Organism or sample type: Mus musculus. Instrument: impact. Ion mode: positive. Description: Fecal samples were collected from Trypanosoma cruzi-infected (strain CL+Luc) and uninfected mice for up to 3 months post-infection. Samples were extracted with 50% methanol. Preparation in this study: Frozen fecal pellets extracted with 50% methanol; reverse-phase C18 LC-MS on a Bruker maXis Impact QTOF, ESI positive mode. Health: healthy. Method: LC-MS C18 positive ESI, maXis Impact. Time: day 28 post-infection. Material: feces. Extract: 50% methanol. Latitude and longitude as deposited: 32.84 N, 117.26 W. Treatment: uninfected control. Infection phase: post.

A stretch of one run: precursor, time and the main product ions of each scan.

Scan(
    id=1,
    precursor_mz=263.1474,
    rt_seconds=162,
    mz=[70.071, 72.086, 84.050, 84.086, 86.102, 110.075, 120.085, 137.064, 170.064, 179.074],
    intensity=[17, 8, 16, 11, 7, 7, 18, 100, 16, 8]
)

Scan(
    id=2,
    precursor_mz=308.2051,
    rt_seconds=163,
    mz=[137.111, 138.115, 220.184, 221.168, 222.172, 222.199, 262.195, 264.210, 265.212, 266.189],
    intensity=[100, 9, 10, 43, 6, 6, 16, 66, 8, 36]
)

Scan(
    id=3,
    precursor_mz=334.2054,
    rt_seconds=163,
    mz=[74.065, 86.102, 102.059, 110.074, 130.090, 132.106, 136.080, 157.101, 173.095, 175.111],
    intensity=[20, 30, 19, 24, 100, 28, 21, 17, 19, 30]
)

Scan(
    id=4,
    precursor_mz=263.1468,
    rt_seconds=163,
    mz=[70.071, 84.050, 84.085, 86.102, 110.075, 120.085, 136.081, 137.064, 170.063, 188.073],
    intensity=[31, 16, 12, 12, 13, 33, 10, 100, 36, 13]
)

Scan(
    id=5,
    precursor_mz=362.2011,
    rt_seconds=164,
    mz=[84.086, 86.102, 102.060, 132.106, 140.074, 168.070, 185.096, 197.132, 203.106, 243.137],
    intensity=[26, 54, 29, 23, 77, 22, 30, 34, 100, 38]
)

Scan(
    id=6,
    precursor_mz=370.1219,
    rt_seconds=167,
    mz=[110.075, 136.080, 162.058, 163.062, 164.122, 175.125, 190.055, 204.068, 208.064, 209.143],
    intensity=[20, 7, 100, 9, 7, 4, 11, 4, 5, 6]
)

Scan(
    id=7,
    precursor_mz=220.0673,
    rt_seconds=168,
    mz=[103.058, 104.055, 105.061, 120.084, 130.069, 133.056, 144.083, 145.087, 161.051, 178.053],
    intensity=[37, 31, 45, 60, 25, 100, 24, 38, 73, 28]
)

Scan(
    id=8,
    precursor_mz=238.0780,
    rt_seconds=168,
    mz=[105.062, 133.056, 134.060, 146.028, 148.079, 160.043, 161.051, 162.055, 176.074, 178.054],
    intensity=[10, 48, 6, 6, 5, 12, 100, 11, 30, 57]
)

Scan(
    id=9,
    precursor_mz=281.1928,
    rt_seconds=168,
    mz=[84.087, 86.102, 110.075, 136.080, 137.063, 138.067, 151.080, 179.073, 225.077, 264.161],
    intensity=[4, 25, 4, 10, 100, 8, 3, 5, 5, 6]
)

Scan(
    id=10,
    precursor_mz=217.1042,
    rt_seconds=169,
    mz=[84.085, 103.058, 110.075, 120.085, 133.056, 143.077, 144.084, 145.088, 161.050, 178.057],
    intensity=[7, 11, 5, 15, 14, 6, 100, 9, 10, 7]
)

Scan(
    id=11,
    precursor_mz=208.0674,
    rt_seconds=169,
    mz=[92.054, 116.054, 134.064, 144.049, 145.052, 148.043, 162.059, 163.062],
    intensity=[2, 13, 16, 25, 2, 8, 100, 6]
)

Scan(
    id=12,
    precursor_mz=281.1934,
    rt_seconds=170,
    mz=[86.101, 122.040, 130.090, 136.082, 137.064, 138.066, 147.096, 162.059, 264.164, 281.189],
    intensity=[24, 4, 3, 3, 100, 8, 3, 4, 5, 11]
)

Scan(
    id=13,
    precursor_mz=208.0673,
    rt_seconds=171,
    mz=[92.054, 116.054, 134.064, 144.048, 148.043, 162.059, 163.062],
    intensity=[3, 14, 17, 27, 8, 100, 6]
)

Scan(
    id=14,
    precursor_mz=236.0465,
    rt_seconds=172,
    mz=[105.061, 133.056, 134.064, 144.048, 160.042, 161.051, 162.058, 176.074, 178.054, 210.046],
    intensity=[12, 41, 16, 17, 13, 90, 100, 31, 59, 15]
)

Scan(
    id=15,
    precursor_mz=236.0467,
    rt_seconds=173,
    mz=[116.053, 133.057, 134.064, 144.048, 161.051, 162.059, 176.073, 178.053, 210.047, 220.031],
    intensity=[9, 33, 12, 16, 41, 100, 9, 25, 15, 11]
)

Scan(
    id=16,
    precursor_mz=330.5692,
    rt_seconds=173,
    mz=[162.059, 163.062, 202.021, 210.047, 220.031, 238.041, 246.010, 256.052, 264.021, 282.031],
    intensity=[100, 9, 8, 8, 10, 12, 7, 12, 17, 38]
)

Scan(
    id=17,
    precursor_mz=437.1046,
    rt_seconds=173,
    mz=[162.059, 163.061, 190.053, 208.063, 230.045, 231.048, 246.010, 264.020, 282.031, 283.033],
    intensity=[28, 4, 4, 4, 100, 12, 3, 6, 15, 2]
)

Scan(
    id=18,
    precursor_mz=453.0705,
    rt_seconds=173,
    mz=[86.101, 162.059, 238.042, 245.190, 246.013, 256.052, 264.021, 282.031, 283.033, 300.040],
    intensity=[10, 43, 10, 15, 25, 13, 45, 100, 14, 17]
)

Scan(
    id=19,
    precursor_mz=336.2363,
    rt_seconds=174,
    mz=[100.080, 107.053, 120.085, 146.064, 149.063, 162.058, 171.153, 206.121, 207.124, 319.203],
    intensity=[10, 23, 5, 7, 7, 12, 4, 100, 12, 6]
)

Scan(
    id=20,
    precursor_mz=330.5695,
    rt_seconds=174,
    mz=[162.059, 163.062, 202.020, 210.047, 220.031, 238.041, 246.010, 256.052, 264.021, 282.031],
    intensity=[100, 9, 7, 8, 10, 14, 8, 14, 17, 34]
)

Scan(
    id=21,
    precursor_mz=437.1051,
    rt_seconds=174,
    mz=[162.058, 163.062, 190.053, 208.063, 230.045, 231.048, 246.010, 264.020, 282.031, 411.079],
    intensity=[34, 4, 5, 5, 100, 13, 3, 6, 17, 4]
)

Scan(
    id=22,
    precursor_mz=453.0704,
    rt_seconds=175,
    mz=[86.102, 110.076, 162.058, 245.189, 246.013, 256.054, 264.022, 282.031, 283.034, 300.042],
    intensity=[51, 14, 57, 78, 20, 17, 53, 100, 16, 14]
)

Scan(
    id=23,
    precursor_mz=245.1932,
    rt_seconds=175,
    mz=[86.102, 134.064, 144.049, 162.059, 192.037, 202.021, 210.047, 220.032, 228.057, 238.042],
    intensity=[57, 11, 14, 100, 11, 13, 19, 16, 15, 21]
)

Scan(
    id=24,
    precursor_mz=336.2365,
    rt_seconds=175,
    mz=[86.102, 100.080, 107.053, 110.075, 136.080, 146.064, 162.059, 206.120, 220.137, 319.204],
    intensity=[12, 44, 49, 14, 19, 34, 28, 100, 16, 14]
)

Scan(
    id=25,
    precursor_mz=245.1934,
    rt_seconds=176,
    mz=[85.033, 86.101, 144.048, 155.122, 162.058, 202.020, 210.046, 220.032, 228.056, 238.042],
    intensity=[9, 100, 15, 8, 81, 9, 17, 13, 11, 18]
)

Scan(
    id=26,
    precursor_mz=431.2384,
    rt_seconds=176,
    mz=[86.101, 110.075, 120.084, 147.117, 162.059, 187.149, 208.065, 219.152, 229.157, 282.031],
    intensity=[20, 19, 81, 26, 100, 21, 22, 25, 48, 48]
)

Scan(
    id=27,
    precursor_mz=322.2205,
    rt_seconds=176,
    mz=[151.127, 152.131, 162.059, 234.199, 235.184, 236.215, 276.209, 278.226, 279.229, 280.204],
    intensity=[93, 9, 13, 15, 45, 10, 24, 100, 16, 36]
)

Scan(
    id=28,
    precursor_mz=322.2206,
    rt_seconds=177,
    mz=[151.127, 152.130, 162.058, 234.200, 235.184, 276.210, 278.134, 278.225, 279.228, 280.204],
    intensity=[100, 11, 13, 13, 45, 18, 12, 86, 13, 40]
)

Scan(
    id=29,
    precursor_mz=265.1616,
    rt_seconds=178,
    mz=[72.087, 103.058, 110.075, 116.074, 117.038, 120.085, 145.032, 149.064, 177.058, 178.062],
    intensity=[7, 10, 7, 24, 20, 100, 70, 15, 81, 7]
)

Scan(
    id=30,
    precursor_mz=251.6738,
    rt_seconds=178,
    mz=[84.085, 86.101, 110.074, 130.091, 137.063, 147.116, 151.030, 162.058, 175.124, 249.163],
    intensity=[36, 94, 31, 46, 100, 16, 14, 20, 34, 73]
)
